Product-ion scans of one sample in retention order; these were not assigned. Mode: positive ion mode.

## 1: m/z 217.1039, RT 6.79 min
data:
  86.056: 0.13
  111.076: 0.16
  131.083: 0.10
  133.995: 0.19
  135.920: 0.06
  143.957: 0.11
  169.885: 0.16
  175.932: 0.14
  183.072: 0.12
  194.941: 0.15
  217.104: 1.00

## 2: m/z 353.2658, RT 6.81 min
data:
  95.079: 0.06
  147.080: 0.05
  152.999: 0.04
  162.990: 0.05
  179.045: 0.04
  191.900: 0.10
  197.918: 0.04
  252.082: 0.05
  263.022: 0.04
  285.025: 0.04
  308.905: 0.04
  329.150: 0.05
  331.299: 0.07
  332.312: 0.04
  335.331: 0.04
  351.231: 0.11
  351.764: 0.06
  353.267: 1.00

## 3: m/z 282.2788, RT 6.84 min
data:
  95.082: 0.10
  97.105: 0.17
  109.100: 0.14
  117.073: 0.14
  123.119: 0.12
  149.137: 0.17
  163.146: 0.09
  177.161: 0.12
  220.062: 0.12
  252.134: 0.28
  258.893: 0.12
  259.895: 0.17
  260.961: 0.10
  265.247: 0.12
  266.180: 0.10
  266.252: 0.09
  280.773: 0.13
  282.276: 1.00

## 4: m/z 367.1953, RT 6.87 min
data:
  121.105: 0.07
  123.110: 0.06
  133.100: 0.09
  146.993: 0.06
  151.056: 0.07
  165.128: 0.08
  173.029: 0.06
  181.078: 0.10
  215.179: 0.07
  219.072: 0.06
  287.085: 0.07
  329.250: 0.06
  330.240: 0.07
  347.169: 0.08
  350.321: 0.07
  364.811: 0.07
  365.138: 0.24
  367.197: 1.00

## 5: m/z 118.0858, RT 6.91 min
data:
  116.977: 0.05
  117.958: 0.06
  118.086: 1.00
  118.125: 0.09

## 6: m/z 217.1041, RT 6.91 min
data:
  133.927: 0.06
  175.120: 0.09
  193.014: 0.07
  217.103: 1.00

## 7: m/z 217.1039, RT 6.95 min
data:
  80.946: 0.19
  133.929: 0.25
  143.956: 0.10
  174.937: 0.09
  176.955: 0.06
  190.987: 0.10
  192.970: 0.10
  194.971: 0.11
  207.130: 0.09
  210.983: 0.06
  217.103: 1.00

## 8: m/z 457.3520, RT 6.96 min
data:
  125.030: 0.10
  158.019: 0.10
  168.991: 0.17
  176.927: 0.20
  182.941: 0.13
  187.926: 0.12
  200.021: 0.16
  223.139: 0.20
  248.924: 0.12
  254.054: 0.10
  303.190: 0.16
  311.189: 0.11
  323.926: 0.12
  390.739: 0.12
  393.900: 0.21
  431.782: 0.13
  455.303: 0.19
  457.349: 1.00

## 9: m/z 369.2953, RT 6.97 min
data:
  129.065: 0.10
  144.975: 0.08
  151.112: 0.06
  157.015: 0.08
  162.130: 0.07
  175.099: 0.06
  175.148: 0.08
  183.004: 0.06
  185.011: 0.07
  211.122: 0.13
  251.874: 0.06
  312.838: 0.07
  321.158: 0.06
  326.934: 0.09
  329.834: 0.09
  346.016: 0.06
  367.345: 0.07
  369.296: 1.00

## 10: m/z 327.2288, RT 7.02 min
data:
  137.058: 0.07
  158.993: 0.07
  197.079: 0.08
  220.868: 0.06
  230.141: 0.07
  234.907: 0.10
  243.903: 0.09
  253.914: 0.04
  266.843: 0.09
  279.129: 0.09
  279.907: 0.07
  280.138: 0.06
  300.885: 0.08
  315.926: 0.04
  325.277: 0.14
  327.230: 1.00

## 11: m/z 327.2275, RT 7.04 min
data:
  132.944: 0.07
  133.088: 0.05
  193.153: 0.04
  205.254: 0.06
  210.896: 0.06
  230.860: 0.05
  240.283: 0.06
  244.141: 0.06
  244.888: 0.05
  251.888: 0.06
  261.011: 0.04
  261.876: 0.05
  280.917: 0.11
  286.927: 0.05
  304.936: 0.04
  305.253: 0.04
  325.274: 0.15
  327.225: 1.00

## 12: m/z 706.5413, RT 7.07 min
data:
  112.120: 0.06
  124.998: 0.14
  139.055: 0.06
  184.073: 1.00
  185.078: 0.12
  186.085: 0.07
  213.002: 0.05
  226.065: 0.04
  321.019: 0.05
  374.072: 0.06
  435.896: 0.08
  488.663: 0.04
  493.169: 0.04
  511.162: 0.05
  610.260: 0.05
  647.272: 0.05
  704.483: 0.12
  706.538: 0.50

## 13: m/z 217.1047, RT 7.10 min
data:
  95.085: 0.09
  114.977: 0.12
  151.981: 0.05
  174.956: 0.08
  176.929: 0.09
  207.136: 0.14
  217.103: 1.00

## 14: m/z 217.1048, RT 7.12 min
data:
  79.054: 0.11
  83.086: 0.12
  109.101: 0.04
  130.046: 0.08
  131.002: 0.06
  133.927: 0.11
  169.950: 0.08
  173.982: 0.11
  174.959: 0.09
  200.968: 0.06
  207.133: 0.14
  217.105: 1.00

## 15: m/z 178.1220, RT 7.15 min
data:
  119.047: 0.34
  120.052: 0.04
  128.951: 0.10
  131.046: 0.08
  136.951: 0.10
  147.068: 0.11
  166.066: 0.08
  171.945: 0.11
  178.123: 1.00

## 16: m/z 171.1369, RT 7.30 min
data:
  107.088: 0.05
  113.964: 0.06
  125.967: 0.05
  133.971: 0.05
  134.966: 0.05
  149.961: 0.04
  155.974: 0.04
  171.139: 1.00

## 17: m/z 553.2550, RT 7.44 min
data:
  115.965: 0.04
  375.905: 0.03
  386.718: 0.03
  420.189: 0.03
  490.209: 0.03
  517.120: 0.04
  526.998: 0.03
  527.995: 0.03
  528.991: 0.04
  530.867: 0.07
  532.345: 0.03
  532.850: 0.03
  533.286: 0.06
  536.998: 0.04
  537.509: 0.03
  537.970: 0.03
  550.313: 0.04
  553.254: 1.00

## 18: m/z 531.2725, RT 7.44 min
data:
  119.086: 1.00
  133.062: 0.16
  149.093: 0.11
  152.847: 0.07
  165.098: 0.09
  217.118: 0.10
  223.991: 0.07
  243.104: 0.13
  245.009: 0.09
  373.735: 0.07
  382.258: 0.06
  386.277: 0.11
  428.862: 0.06
  451.894: 0.07
  463.808: 0.08
  474.160: 0.07
  528.670: 0.08
  531.267: 0.24

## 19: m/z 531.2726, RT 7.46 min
data:
  119.086: 1.00
  121.088: 0.06
  133.062: 0.21
  134.064: 0.06
  137.134: 0.08
  142.074: 0.07
  148.940: 0.07
  149.097: 0.06
  188.169: 0.08
  255.056: 0.06
  261.124: 0.08
  263.130: 0.14
  307.117: 0.06
  464.930: 0.06
  492.886: 0.07
  519.018: 0.07
  525.318: 0.06
  531.274: 0.47

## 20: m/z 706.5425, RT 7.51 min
data:
  86.097: 0.02
  111.980: 0.03
  124.987: 0.02
  168.033: 0.02
  178.122: 0.04
  184.073: 1.00
  185.079: 0.07
  211.967: 0.02
  282.243: 0.02
  360.245: 0.02
  403.951: 0.02
  416.977: 0.03
  508.702: 0.02
  553.623: 0.02
  583.358: 0.02
  636.449: 0.03
  666.071: 0.03
  706.540: 0.22

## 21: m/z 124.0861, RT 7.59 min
data:
  115.964: 0.05
  124.086: 1.00

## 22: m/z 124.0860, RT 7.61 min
data:
  83.064: 0.17
  102.949: 0.10
  115.960: 0.16
  116.975: 0.08
  122.020: 0.14
  124.085: 1.00

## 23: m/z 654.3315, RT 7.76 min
data:
  126.049: 0.11
  227.051: 0.10
  244.780: 0.12
  264.914: 0.09
  302.137: 0.09
  357.183: 0.10
  393.094: 0.13
  395.774: 0.10
  525.146: 0.11
  580.878: 0.09
  581.261: 0.43
  582.250: 0.23
  606.947: 0.10
  610.453: 0.12
  636.395: 0.11
  637.304: 1.00
  638.315: 0.31
  639.313: 0.18

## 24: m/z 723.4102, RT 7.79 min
data:
  80.054: 0.17
  139.039: 0.19
  184.075: 0.52
  264.267: 0.58
  265.253: 0.19
  265.274: 0.33
  274.092: 0.61
  282.286: 0.17
  284.292: 0.17
  292.103: 1.00
  293.108: 0.17
  378.152: 0.20
  412.019: 0.23
  453.143: 0.17
  520.508: 0.57
  521.508: 0.35
  579.541: 0.49
  721.458: 0.20

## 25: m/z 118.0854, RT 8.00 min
data:
  112.956: 0.07
  118.085: 1.00

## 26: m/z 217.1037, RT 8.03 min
data:
  92.923: 0.03
  158.081: 0.06
  192.974: 0.03
  217.103: 1.00

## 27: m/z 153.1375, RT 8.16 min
data:
  106.963: 0.11
  119.949: 0.09
  137.975: 0.06
  153.138: 1.00

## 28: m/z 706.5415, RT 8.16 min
data:
  124.999: 0.05
  134.087: 0.02
  184.072: 1.00
  185.073: 0.03
  204.101: 0.03
  287.148: 0.02
  288.916: 0.02
  313.956: 0.02
  392.138: 0.02
  512.984: 0.02
  523.426: 0.02
  525.479: 0.02
  565.177: 0.02
  592.293: 0.02
  643.668: 0.02
  703.574: 0.03
  704.528: 0.03
  706.540: 0.33

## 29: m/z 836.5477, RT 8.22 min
data:
  93.068: 0.10
  184.074: 0.33
  284.998: 0.09
  339.292: 0.07
  341.310: 0.14
  354.300: 0.08
  649.520: 0.21
  650.537: 0.08
  651.533: 1.00
  652.548: 0.34
  653.554: 0.26
  654.545: 0.07
  655.583: 0.16
  656.574: 0.11
  670.814: 0.09
  834.546: 0.08
  834.597: 0.21
  836.543: 0.26

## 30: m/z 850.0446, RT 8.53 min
data:
  184.074: 0.11
  291.975: 0.08
  297.977: 0.09
  305.980: 0.16
  385.277: 0.11
  422.209: 0.10
  504.350: 0.10
  508.486: 0.09
  558.820: 0.09
  649.531: 0.10
  651.559: 0.13
  655.946: 0.11
  676.036: 0.09
  754.344: 0.10
  807.935: 0.10
  807.997: 1.00
  848.461: 0.10
  850.050: 0.33

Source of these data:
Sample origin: Mus musculus
Instrument: maXis
Health: autism spectrum disorder model
Project: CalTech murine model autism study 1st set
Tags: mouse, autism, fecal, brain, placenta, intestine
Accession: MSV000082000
